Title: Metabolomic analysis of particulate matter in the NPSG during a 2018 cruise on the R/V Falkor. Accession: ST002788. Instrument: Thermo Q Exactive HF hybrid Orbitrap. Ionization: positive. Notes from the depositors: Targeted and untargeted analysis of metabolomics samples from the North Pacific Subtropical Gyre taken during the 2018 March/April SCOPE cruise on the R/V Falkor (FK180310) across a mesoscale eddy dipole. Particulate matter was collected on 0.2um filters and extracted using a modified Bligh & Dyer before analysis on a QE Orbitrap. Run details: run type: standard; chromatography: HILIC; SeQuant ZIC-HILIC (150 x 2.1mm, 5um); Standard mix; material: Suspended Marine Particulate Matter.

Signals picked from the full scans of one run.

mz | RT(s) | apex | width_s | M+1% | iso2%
267.122 | 122 | 4.1e4 | 6 | - | -
190.050 | 123 | 7.3e4 | 8 | - | -
286.165 | 123 | 4.3e4 | 8 | - | -
152.128 | 124 | 1.0e5 | 9 | - | -
299.149 | 124 | 6.4e4 | 133 | - | -
438.270 | 124 | 5.0e4 | 8 | - | -
117.102 | 124 | 4.9e4 | 7 | - | -
228.159 | 124 | 3.9e4 | 5 | - | -
222.149 | 125 | 5.8e4 | 26 | - | -
129.066 | 126 | 5.2e4 | 10 | - | -
195.123 | 127 | 8.6e4 | 5 | - | -
205.108 | 127 | 7.9e4 | 12 | - | -
195.069 | 127 | 4.6e4 | 5 | - | -
184.105 | 127 | 4.1e4 | 10 | - | -
165.062 | 127 | 4.1e4 | 6 | - | -
302.196 | 128 | 1.6e5 | 9 | - | -
320.134 | 128 | 7.0e4 | 6 | - | -
245.102 | 128 | 7.0e4 | 7 | - | -
173.117 | 128 | 4.8e4 | 4 | - | -
378.249 | 128 | 4.4e4 | 7 | - | -
312.113 | 129 | 1.3e5 | 7 | - | -
350.145 | 129 | 1.2e5 | 6 | - | -
335.037 | 129 | 6.7e4 | 8 | - | -
253.191 | 129 | 6.0e4 | 6 | - | -
141.054 | 129 | 5.8e4 | 5 | - | -
275.149 | 129 | 5.7e4 | 19 | - | -
239.164 | 129 | 5.3e4 | 16 | - | -
346.186 | 129 | 5.1e4 | 11 | - | -
243.207 | 129 | 4.9e4 | 10 | - | -
149.133 | 129 | 4.7e4 | 14 | - | -
251.127 | 129 | 4.6e4 | 14 | - | -
175.112 | 129 | 4.4e4 | 9 | - | -
199.097 | 129 | 1.7e5 | 112 | - | -
181.026 | 129 | 5.9e4 | 5 | - | -
264.180 | 129 | 4.5e4 | 4 | - | -
169.050 | 130 | 1.8e5 | 5 | - | -
213.112 | 130 | 1.3e5 | 413 | - | -
273.102 | 130 | 7.9e4 | 31 | - | -
168.102 | 130 | 7.4e4 | 210 | - | -
127.112 | 130 | 6.3e4 | 8 | - | -
